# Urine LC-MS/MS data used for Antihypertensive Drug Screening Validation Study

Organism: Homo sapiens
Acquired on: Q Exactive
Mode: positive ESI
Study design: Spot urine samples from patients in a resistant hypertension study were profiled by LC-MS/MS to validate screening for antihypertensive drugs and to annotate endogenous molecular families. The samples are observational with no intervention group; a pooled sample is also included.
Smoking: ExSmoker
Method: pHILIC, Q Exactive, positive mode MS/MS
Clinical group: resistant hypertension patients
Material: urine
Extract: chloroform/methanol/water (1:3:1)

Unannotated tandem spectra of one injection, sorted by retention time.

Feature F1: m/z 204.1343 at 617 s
m/z (Th),INTENSITY
204.1358,100
71.0493,35
71.0606,26
158.1286,26
57.0452,13
134.0817,12
70.0649,3
88.0870,3
99.0437,3
88.0753,3
117.0546,1
127.0858,1

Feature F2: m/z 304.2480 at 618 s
m/z (Th),INTENSITY
111.1164,100
69.0700,67
199.1682,11
55.0544,10
53.0023,6

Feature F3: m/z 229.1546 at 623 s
m/z (Th),INTENSITY
229.1534,100
70.0649,78
142.0865,28
58.0655,9
96.0808,7
60.0810,5
114.0552,5
68.0495,4
114.0909,3
132.0652,2

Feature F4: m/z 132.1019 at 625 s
m/z (Th),INTENSITY
87.0443,100
132.1027,57
114.0913,44
69.0335,10
71.0492,4

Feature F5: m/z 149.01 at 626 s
m/z (Th),INTENSITY
125.9977,100
62.9295,40
59.0494,6
86.0597,5
121.9668,5
73.0644,5
88.0644,4

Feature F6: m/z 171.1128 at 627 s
m/z (Th),INTENSITY
125.1078,100
171.1135,93
108.0808,15
57.0575,10
72.0807,8
84.0811,8
72.0446,7
100.1115,5
89.0707,4
154.0867,4
56.0497,4
55.0543,4

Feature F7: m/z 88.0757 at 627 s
m/z (Th),INTENSITY
88.0753,100
70.0650,87
71.0492,8

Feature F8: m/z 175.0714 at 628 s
m/z (Th),INTENSITY
175.0703,100
85.0287,53
97.0287,48
115.0391,44
61.0399,41
71.0130,14
69.0338,13
70.0290,13
88.0393,10
158.0456,9
114.0553,3
87.0549,3
53.0023,3
133.0611,3
130.0502,3
158.0569,2
68.0496,2
132.0652,2
132.1300,2
74.0232,2

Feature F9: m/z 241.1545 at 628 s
m/z (Th),INTENSITY
241.1533,100
58.0652,30
84.0804,13
70.0650,5
196.0963,5
128.1066,3
98.0960,2
56.9647,2
144.1013,1

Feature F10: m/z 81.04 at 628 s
m/z (Th),INTENSITY
54.0343,100
53.9977,31
54.9861,3

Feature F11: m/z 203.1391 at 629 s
m/z (Th),INTENSITY
100.0754,100
203.1380,45
126.0916,11
72.0445,9
58.0655,6
98.0602,5
185.1284,4
125.1075,4

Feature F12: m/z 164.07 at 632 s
m/z (Th),INTENSITY
100.0241,100
118.0348,81
147.0479,36
61.0109,30
87.0441,17
119.0165,16
123.0405,13
141.0512,12
82.0138,5
73.0105,3
